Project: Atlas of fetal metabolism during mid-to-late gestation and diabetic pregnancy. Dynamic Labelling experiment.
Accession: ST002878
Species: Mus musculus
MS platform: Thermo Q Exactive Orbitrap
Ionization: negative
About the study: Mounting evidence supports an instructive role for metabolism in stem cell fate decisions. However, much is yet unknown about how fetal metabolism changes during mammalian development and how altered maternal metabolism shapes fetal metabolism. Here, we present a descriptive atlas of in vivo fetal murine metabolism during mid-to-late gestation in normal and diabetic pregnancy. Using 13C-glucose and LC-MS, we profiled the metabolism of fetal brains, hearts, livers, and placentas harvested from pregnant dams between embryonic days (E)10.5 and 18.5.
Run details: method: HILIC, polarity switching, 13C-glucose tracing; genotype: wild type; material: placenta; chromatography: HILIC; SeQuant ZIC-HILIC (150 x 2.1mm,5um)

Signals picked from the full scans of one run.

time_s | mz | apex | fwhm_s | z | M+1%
394 | 112.986 | 1.5e5 | 16 | - | -
394 | 219.881 | 1.5e5 | 32 | - | -
394 | 74.966 | 1.4e5 | 53 | - | -
394 | 194.906 | 1.2e5 | 41 | - | -
394 | 320.842 | 1.1e5 | 35 | - | -
394 | 359.791 | 1.1e5 | 26 | - | -
394 | 439.738 | 9.8e4 | 19 | - | -
394 | 161.956 | 7.5e4 | 66 | - | -
394 | 476.725 | 7.5e4 | 29 | - | -
394 | 398.790 | 7.4e4 | 29 | - | -
394 | 438.770 | 7.1e4 | 26 | - | -
394 | 287.851 | 7.0e4 | 32 | - | -
394 | 218.912 | 6.9e4 | 41 | - | -
394 | 612.638 | 6.7e4 | 26 | - | -
394 | 300.858 | 6.3e4 | 29 | - | -
394 | 256.869 | 6.0e4 | 29 | - | -
394 | 378.768 | 5.8e4 | 29 | - | -
394 | 552.675 | 5.6e4 | 26 | - | -
394 | 536.727 | 5.0e4 | 26 | - | -
394 | 317.821 | 4.6e4 | 26 | - | -
394 | 238.896 | 4.3e4 | 19 | - | -
394 | 262.876 | 4.3e4 | 13 | - | -
394 | 182.909 | 4.2e4 | 13 | - | -
394 | 195.940 | 3.3e4 | 16 | - | -
397 | 303.825 | 2.1e5 | 29 | - | -
397 | 119.000 | 2.1e5 | 50 | - | -
397 | 211.000 | 2.0e5 | 13 | - | -
397 | 360.796 | 1.9e5 | 32 | - | -
397 | 474.727 | 1.8e5 | 32 | - | -
397 | 436.772 | 1.7e5 | 32 | - | -
397 | 78.956 | 1.4e5 | 29 | - | -
397 | 200.940 | 1.2e5 | 47 | - | -
397 | 416.762 | 1.2e5 | 29 | - | -
397 | 509.023 | 1.1e5 | 13 | - | -
397 | 341.818 | 1.0e5 | 32 | - | -
397 | 162.956 | 8.9e4 | 234 | - | -
397 | 396.113 | 8.7e4 | 16 | - | -
397 | 392.782 | 7.7e4 | 23 | - | -
397 | 270.848 | 7.4e4 | 29 | - | -
397 | 203.907 | 7.4e4 | 38 | - | -
397 | 401.782 | 6.6e4 | 29 | - | -
397 | 231.020 | 5.1e4 | 50 | - | -
397 | 125.958 | 5.1e4 | 22 | - | -
397 | 284.266 | 4.3e4 | 128 | - | -
397 | 200.908 | 3.5e4 | 29 | - | -
397 | 263.871 | 3.1e4 | 19 | - | -
400 | 159.028 | 1.4e5 | 9 | - | -
400 | 236.847 | 1.0e5 | 38 | - | -
400 | 73.567 | 7.4e4 | 13 | - | -
400 | 296.823 | 7.4e4 | 32 | - | -
400 | 239.861 | 7.2e4 | 26 | - | -
400 | 310.837 | 7.1e4 | 23 | - | -
400 | 140.938 | 6.8e4 | 72 | - | -
400 | 116.954 | 5.6e4 | 56 | - | -
400 | 423.764 | 5.3e4 | 26 | - | -
400 | 150.945 | 5.3e4 | 50 | - | -
400 | 123.901 | 5.2e4 | 29 | - | -
400 | 353.058 | 5.0e4 | 25 | - | -
400 | 161.951 | 4.9e4 | 29 | - | -
400 | 134.969 | 4.1e4 | 26 | - | -
400 | 441.736 | 3.8e4 | 19 | - | -
400 | 310.792 | 3.7e4 | 29 | - | -
400 | 80.010 | 3.6e4 | 19 | - | -
400 | 614.637 | 3.4e4 | 16 | - | -
404 | 245.017 | 1.8e5 | 16 | - | -
404 | 403.553 | 1.7e5 | 26 | - | -
404 | 378.893 | 1.5e5 | 13 | - | -
404 | 183.039 | 1.3e5 | 13 | - | -
404 | 282.973 | 1.2e5 | 16 | - | -
404 | 385.895 | 1.0e5 | 22 | - | -
404 | 362.879 | 9.7e4 | 10 | - | -
404 | 514.806 | 9.4e4 | 13 | - | -
404 | 274.176 | 8.9e4 | 19 | - | -
404 | 199.907 | 7.1e4 | 50 | - | -
404 | 808.115 | 6.3e4 | 19 | - | -
404 | 95.024 | 5.4e4 | 19 | - | -
404 | 97.039 | 4.5e4 | 25 | - | -
404 | 188.901 | 4.2e4 | 22 | - | -
404 | 209.065 | 3.6e4 | 19 | - | -
404 | 254.697 | 3.2e4 | 19 | - | -
407 | 217.082 | 2.0e5 | 9 | - | -
407 | 218.066 | 2.0e5 | 13 | - | -
407 | 165.018 | 1.8e5 | 13 | - | -
407 | 360.921 | 1.7e5 | 16 | - | -
407 | 148.070 | 1.7e5 | 28 | - | -
407 | 793.977 | 1.7e5 | 16 | - | -
407 | 146.057 | 1.6e5 | 28 | - | -
407 | 420.884 | 1.4e5 | 13 | - | -
407 | 165.990 | 1.4e5 | 19 | - | -
407 | 101.070 | 1.3e5 | 25 | - | -
407 | 149.044 | 1.1e5 | 19 | - | -
407 | 727.066 | 1.1e5 | 13 | - | -
407 | 442.866 | 9.4e4 | 16 | - | -
407 | 738.010 | 7.7e4 | 16 | - | -
407 | 107.024 | 7.1e4 | 31 | - | -
407 | 562.033 | 7.0e4 | 13 | - | -
407 | 684.081 | 7.0e4 | 16 | - | -
407 | 232.009 | 6.2e4 | 26 | - | -
407 | 249.981 | 4.5e4 | 23 | - | -
407 | 114.935 | 4.2e4 | 32 | - | -
407 | 100.963 | 3.9e4 | 35 | - | -
410 | 400.004 | 2.0e5 | 12 | - | -
410 | 383.835 | 1.3e5 | 12 | - | -
410 | 119.033 | 1.2e5 | 47 | - | -
410 | 238.863 | 9.7e4 | 12 | - | -
410 | 90.045 | 7.9e4 | 18 | - | -
410 | 170.969 | 4.7e4 | 28 | - | -
410 | 217.118 | 3.9e4 | 12 | - | -
410 | 140.070 | 2.8e4 | 22 | - | -
413 | 163.977 | 1.6e5 | 22 | - | -
413 | 301.890 | 1.5e5 | 12 | - | -
413 | 310.113 | 1.4e5 | 25 | - | -
413 | 272.088 | 1.2e5 | 12 | - | -
413 | 207.967 | 8.3e4 | 15 | - | -
413 | 320.821 | 6.3e4 | 41 | - | -
413 | 128.958 | 6.2e4 | 40 | - | -
413 | 186.993 | 5.4e4 | 12 | - | -
413 | 102.942 | 5.1e4 | 28 | - | -
413 | 292.036 | 4.9e4 | 15 | - | -
416 | 215.031 | 1.6e5 | 25 | - | -
416 | 118.040 | 1.2e5 | 40 | - | -
416 | 217.028 | 5.5e4 | 22 | - | -
416 | 158.968 | 4.5e4 | 37 | - | -
416 | 82.028 | 4.4e4 | 65 | - | -
419 | 330.069 | 2.0e5 | 12 | - | -
419 | 368.025 | 2.0e5 | 12 | - | -
419 | 412.030 | 1.9e5 | 15 | - | -
419 | 361.905 | 1.5e5 | 12 | - | -
419 | 459.824 | 1.4e5 | 12 | - | -
419 | 471.103 | 1.4e5 | 15 | - | -
419 | 281.978 | 1.4e5 | 15 | - | -
419 | 267.962 | 9.0e4 | 37 | - | -
419 | 145.050 | 6.1e4 | 34 | - | -
419 | 509.100 | 4.4e4 | 19 | - | -
419 | 96.008 | 3.5e4 | 41 | - | -
422 | 390.980 | 1.9e5 | 12 | - | -
422 | 147.042 | 1.8e5 | 12 | - | -
422 | 515.077 | 1.7e5 | 9 | - | -
422 | 146.049 | 1.6e5 | 21 | - | -
422 | 331.144 | 1.5e5 | 25 | - | -
422 | 402.163 | 1.1e5 | 12 | - | -
422 | 294.095 | 1.1e5 | 21 | - | -
422 | 456.006 | 6.7e4 | 18 | - | -
422 | 167.010 | 6.0e4 | 15 | - | -
422 | 126.979 | 3.7e4 | 19 | - | -
425 | 260.022 | 1.9e5 | 15 | - | -
425 | 270.962 | 1.4e5 | 25 | - | -
425 | 290.907 | 1.1e5 | 21 | - | -
425 | 328.862 | 1.1e5 | 21 | - | -
425 | 405.884 | 1.0e5 | 15 | - | -
425 | 308.917 | 1.0e5 | 21 | - | -
425 | 277.037 | 9.6e4 | 12 | - | -
425 | 143.033 | 9.3e4 | 44 | - | -
425 | 264.927 | 9.2e4 | 21 | - | -
425 | 298.113 | 9.0e4 | 21 | - | -
425 | 356.050 | 8.7e4 | 18 | - | -
425 | 304.114 | 8.3e4 | 12 | - | -
425 | 296.037 | 7.6e4 | 18 | - | -
425 | 252.951 | 7.4e4 | 18 | - | -
425 | 372.128 | 6.9e4 | 25 | - | -
425 | 88.036 | 5.8e4 | 27 | - | -
425 | 174.976 | 5.2e4 | 18 | - | -
425 | 169.014 | 5.1e4 | 12 | - | -
425 | 379.144 | 5.0e4 | 18 | - | -
425 | 328.115 | 4.8e4 | 12 | - | -
425 | 156.989 | 4.0e4 | 21 | - | -
428 | 168.953 | 1.8e5 | 25 | - | -
428 | 286.852 | 1.8e5 | 12 | - | -
428 | 186.027 | 1.7e5 | 18 | - | -
428 | 307.927 | 1.7e5 | 18 | - | -
428 | 225.981 | 1.6e5 | 18 | - | -
428 | 366.107 | 1.6e5 | 27 | - | -
428 | 204.906 | 1.5e5 | 12 | - | -
428 | 361.895 | 1.3e5 | 18 | - | -
428 | 185.075 | 1.3e5 | 37 | - | -
428 | 283.112 | 1.3e5 | 12 | - | -
428 | 793.168 | 1.2e5 | 12 | - | -
428 | 181.026 | 1.2e5 | 18 | - | -
428 | 222.976 | 1.2e5 | 18 | - | -
428 | 374.997 | 1.2e5 | 12 | - | -
428 | 124.999 | 8.8e4 | 18 | - | -
428 | 370.113 | 8.0e4 | 25 | - | -
428 | 240.038 | 7.5e4 | 12 | - | -
428 | 345.921 | 7.1e4 | 15 | - | -
428 | 346.873 | 7.1e4 | 18 | - | -
428 | 230.943 | 7.1e4 | 18 | - | -
428 | 302.100 | 6.9e4 | 15 | - | -
428 | 367.929 | 6.5e4 | 12 | - | -
428 | 341.148 | 6.0e4 | 15 | - | -
428 | 427.866 | 4.7e4 | 12 | - | -
428 | 168.989 | 4.3e4 | 21 | - | -
428 | 190.988 | 4.2e4 | 16 | - | -
428 | 300.083 | 3.7e4 | 15 | - | -
428 | 100.001 | 3.6e4 | 12 | - | -
431 | 71.012 | 1.9e5 | 56 | - | -
431 | 224.973 | 1.6e5 | 19 | - | -
431 | 124.008 | 1.4e5 | 19 | - | -
431 | 169.006 | 1.2e5 | 19 | - | -
431 | 469.087 | 1.2e5 | 12 | - | -
431 | 365.133 | 8.7e4 | 25 | - | -
431 | 209.029 | 8.7e4 | 22 | - | -
431 | 316.144 | 8.5e4 | 12 | - | -
431 | 262.929 | 7.3e4 | 15 | - | -
431 | 266.036 | 7.0e4 | 12 | - | -
431 | 349.160 | 6.5e4 | 22 | - | -
431 | 130.997 | 6.0e4 | 25 | - | -
431 | 170.100 | 4.4e4 | 72 | - | -
431 | 344.874 | 4.3e4 | 12 | - | -
431 | 273.060 | 3.8e4 | 12 | - | -
434 | 183.039 | 1.6e5 | 15 | - | -
434 | 301.054 | 1.6e5 | 15 | - | -
434 | 290.118 | 1.0e5 | 22 | - | -
434 | 187.107 | 9.4e4 | 22 | - | -
434 | 195.040 | 8.3e4 | 12 | - | -
434 | 169.060 | 7.6e4 | 22 | - | -
434 | 160.006 | 6.6e4 | 12 | - | -
434 | 152.533 | 4.8e4 | 19 | - | -
437 | 272.053 | 2.1e5 | 15 | - | -
437 | 135.039 | 2.1e5 | 12 | - | -
437 | 188.102 | 1.8e5 | 22 | - | -
437 | 291.923 | 1.8e5 | 12 | - | -
437 | 168.041 | 1.7e5 | 32 | - | -
437 | 317.038 | 1.3e5 | 13 | - | -
437 | 353.050 | 1.3e5 | 9 | - | -
437 | 142.049 | 1.2e5 | 12 | - | -
437 | 145.097 | 1.1e5 | 25 | - | -
437 | 227.949 | 9.9e4 | 9 | - | -
437 | 363.863 | 7.7e4 | 9 | - | -
437 | 213.016 | 7.4e4 | 22 | - | -
437 | 309.895 | 7.3e4 | 9 | - | -
437 | 139.050 | 6.5e4 | 19 | - | -
437 | 182.042 | 5.6e4 | 16 | - | -
437 | 159.028 | 5.5e4 | 16 | - | -
437 | 259.140 | 4.1e4 | 13 | - | -
437 | 272.836 | 3.6e4 | 31 | - | -
437 | 99.044 | 2.9e4 | 32 | - | -
441 | 275.980 | 2.1e5 | 25 | - | -
441 | 196.924 | 1.5e5 | 28 | - | -
441 | 343.089 | 1.4e5 | 13 | - | -
441 | 264.108 | 1.2e5 | 31 | - | -
441 | 156.029 | 1.0e5 | 13 | - | -
441 | 183.061 | 9.7e4 | 32 | - | -
441 | 260.006 | 8.1e4 | 32 | - | -
441 | 72.008 | 7.7e4 | 22 | - | -
441 | 202.118 | 7.2e4 | 13 | - | -
441 | 410.097 | 6.1e4 | 13 | - | -
441 | 152.934 | 5.2e4 | 29 | - | -
441 | 260.896 | 5.0e4 | 22 | - | -
441 | 419.925 | 4.0e4 | 22 | - | -
444 | 305.939 | 2.1e5 | 16 | - | -
444 | 367.066 | 1.2e5 | 16 | - | -
444 | 225.098 | 1.1e5 | 19 | - | -
444 | 131.033 | 8.4e4 | 34 | - | -
444 | 140.010 | 7.2e4 | 28 | - | -
444 | 307.970 | 7.0e4 | 28 | - | -
444 | 361.905 | 5.8e4 | 13 | - | -
444 | 160.000 | 5.7e4 | 16 | - | -
444 | 416.762 | 2.8e4 | 22 | - | -
444 | 403.951 | 2.1e4 | 16 | - | -
444 | 96.971 | 1.8e4 | 19 | - | -
447 | 310.993 | 2.0e5 | 12 | - | -
447 | 236.029 | 1.3e5 | 19 | - | -
447 | 382.099 | 7.9e4 | 12 | - | -
447 | 316.033 | 6.3e4 | 16 | - | -
447 | 252.038 | 4.7e4 | 22 | - | -
447 | 295.018 | 4.5e4 | 12 | - | -
447 | 423.028 | 4.5e4 | 31 | - | -
447 | 254.001 | 4.5e4 | 19 | - | -
447 | 372.080 | 4.0e4 | 22 | - | -
447 | 301.965 | 3.1e4 | 31 | - | -
447 | 341.819 | 2.1e4 | 22 | - | -
447 | 84.044 | 1.9e4 | 13 | - | -
450 | 115.049 | 1.4e5 | 16 | - | -
450 | 190.016 | 9.4e4 | 16 | - | -
450 | 144.076 | 6.1e4 | 16 | - | -
450 | 260.022 | 4.2e4 | 16 | - | -
450 | 496.709 | 4.0e4 | 22 | - | -
450 | 190.034 | 2.8e4 | 35 | - | -
450 | 327.936 | 2.4e4 | 29 | - | -
450 | 154.026 | 2.0e4 | 13 | - | -
450 | 206.910 | 1.9e4 | 29 | - | -
450 | 498.707 | 1.7e4 | 16 | - | -
453 | 152.010 | 1.3e5 | 35 | - | -
453 | 144.974 | 7.3e4 | 92 | - | -
453 | 229.082 | 7.2e4 | 29 | - | -
453 | 306.048 | 5.3e4 | 13 | - | -
453 | 118.950 | 4.7e4 | 29 | - | -
453 | 250.092 | 4.1e4 | 22 | - | -
453 | 148.060 | 3.8e4 | 16 | - | -
453 | 98.972 | 2.3e4 | 26 | - | -
453 | 228.063 | 1.9e4 | 13 | - | -
453 | 125.958 | 1.8e4 | 19 | - | -
453 | 162.066 | 1.6e4 | 23 | - | -
453 | 383.050 | 1.6e4 | 16 | - | -
456 | 281.247 | 1.5e5 | 13 | - | -
456 | 95.960 | 9.5e4 | 35 | - | -
456 | 185.055 | 8.4e4 | 29 | - | -
456 | 134.033 | 6.8e4 | 13 | - | -
456 | 132.034 | 6.1e4 | 13 | - | -
456 | 180.950 | 3.4e4 | 35 | - | -
456 | 136.961 | 2.8e4 | 22 | - | -
456 | 141.065 | 2.4e4 | 26 | - | -
456 | 166.060 | 2.0e4 | 22 | - | -
456 | 152.979 | 1.8e4 | 16 | - | -
459 | 247.038 | 1.9e5 | 16 | - | -
459 | 312.059 | 8.7e4 | 13 | - | -
459 | 183.040 | 8.5e4 | 16 | - | -
459 | 480.181 | 7.8e4 | 26 | - | -
459 | 316.114 | 5.7e4 | 22 | - | -
459 | 296.085 | 3.4e4 | 19 | - | -
459 | 120.971 | 1.4e4 | 23 | - | -
463 | 398.790 | 5.5e4 | 29 | - | -
463 | 596.017 | 4.6e4 | 13 | - | -
463 | 274.032 | 4.1e4 | 22 | - | -
463 | 498.041 | 3.7e4 | 16 | - | -
463 | 480.735 | 3.6e4 | 26 | - | -
463 | 162.076 | 3.5e4 | 19 | - | -
463 | 258.058 | 2.8e4 | 20 | - | -
463 | 580.044 | 2.6e4 | 20 | - | -
463 | 766.105 | 2.3e4 | 23 | - | -
463 | 157.060 | 2.3e4 | 20 | - | -
463 | 269.879 | 2.1e4 | 29 | - | -
463 | 344.822 | 2.0e4 | 20 | - | -
463 | 318.058 | 1.8e4 | 13 | - | -
463 | 188.034 | 1.8e4 | 52 | - | -
466 | 525.053 | 2.0e5 | 16 | 1 | 15
466 | 509.079 | 1.4e5 | 23 | 1 | 17
466 | 130.021 | 1.2e5 | 16 | - | -
466 | 416.025 | 1.0e5 | 23 | - | -
466 | 171.039 | 1.0e5 | 26 | - | -
466 | 212.043 | 9.8e4 | 23 | - | -
466 | 342.824 | 8.6e4 | 35 | - | -
466 | 203.984 | 7.7e4 | 13 | - | -
466 | 196.069 | 6.7e4 | 16 | - | -
466 | 382.549 | 6.5e4 | 29 | - | -
466 | 192.989 | 6.5e4 | 13 | - | -
466 | 326.850 | 5.7e4 | 23 | - | -
466 | 184.984 | 4.9e4 | 13 | - | -
466 | 186.957 | 4.8e4 | 13 | - | -
466 | 188.010 | 4.7e4 | 13 | - | -
466 | 587.054 | 3.7e4 | 13 | - | -
466 | 464.761 | 3.1e4 | 23 | - | -
466 | 401.014 | 2.8e4 | 16 | - | -
466 | 571.080 | 2.6e4 | 20 | - | -
466 | 448.787 | 2.1e4 | 23 | - | -
466 | 132.065 | 2.0e4 | 16 | - | -
466 | 262.877 | 1.7e4 | 23 | - | -
466 | 132.866 | 1.5e4 | 19 | - | -
466 | 168.057 | 1.2e4 | 26 | - | -
469 | 150.033 | 2.0e5 | 16 | - | -
469 | 360.983 | 2.0e5 | 16 | - | -
469 | 73.028 | 1.8e5 | 16 | - | -
469 | 173.092 | 9.7e4 | 16 | - | -
469 | 337.054 | 6.7e4 | 20 | - | -
469 | 244.904 | 6.1e4 | 23 | - | -
469 | 170.983 | 3.5e4 | 13 | - | -
469 | 178.933 | 3.5e4 | 57 | - | -
469 | 382.816 | 3.4e4 | 23 | - | -
469 | 108.011 | 3.3e4 | 13 | - | -
469 | 268.085 | 3.0e4 | 19 | - | -
469 | 366.842 | 2.6e4 | 16 | - | -
469 | 107.043 | 2.1e4 | 39 | - | -
469 | 239.076 | 1.4e4 | 23 | - | -
473 | 120.979 | 2.0e5 | 16 | - | -
473 | 345.009 | 1.9e5 | 16 | - | -
473 | 192.016 | 1.9e5 | 16 | - | -
473 | 172.956 | 1.4e5 | 26 | - | -
473 | 154.946 | 9.2e4 | 29 | - | -
473 | 115.049 | 9.0e4 | 16 | - | -
473 | 190.016 | 8.1e4 | 16 | - | -
473 | 138.027 | 5.8e4 | 16 | - | -
473 | 154.001 | 5.5e4 | 13 | - | -
473 | 280.021 | 5.2e4 | 20 | - | -
473 | 382.965 | 4.9e4 | 13 | - | -
473 | 136.974 | 4.4e4 | 13 | - | -
473 | 276.110 | 3.9e4 | 19 | - | -
473 | 348.139 | 3.4e4 | 16 | - | -
473 | 188.938 | 2.7e4 | 36 | - | -
473 | 310.876 | 2.6e4 | 16 | - | -
473 | 230.021 | 2.4e4 | 23 | - | -
473 | 299.026 | 1.7e4 | 13 | - | -
473 | 250.144 | 1.7e4 | 42 | - | -
473 | 241.216 | 1.6e4 | 26 | - | -
473 | 184.966 | 1.4e4 | 16 | - | -
476 | 282.037 | 1.6e5 | 16 | - | -
476 | 278.033 | 1.5e5 | 13 | - | -
476 | 233.076 | 1.3e5 | 23 | - | -
476 | 666.009 | 1.0e5 | 13 | - | -
476 | 130.061 | 7.2e4 | 13 | - | -
476 | 426.160 | 6.9e4 | 20 | - | -
476 | 377.084 | 6.8e4 | 13 | - | -
476 | 216.134 | 4.8e4 | 13 | - | -
476 | 123.900 | 3.7e4 | 177 | - | -
476 | 383.118 | 2.2e4 | 20 | - | -
476 | 170.056 | 1.9e4 | 26 | - | -
479 | 253.049 | 1.6e5 | 33 | - | -
479 | 305.542 | 1.2e5 | 23 | - | -
479 | 427.040 | 1.2e5 | 20 | - | -
479 | 221.065 | 1.0e5 | 30 | - | -
479 | 611.088 | 9.0e4 | 23 | - | -
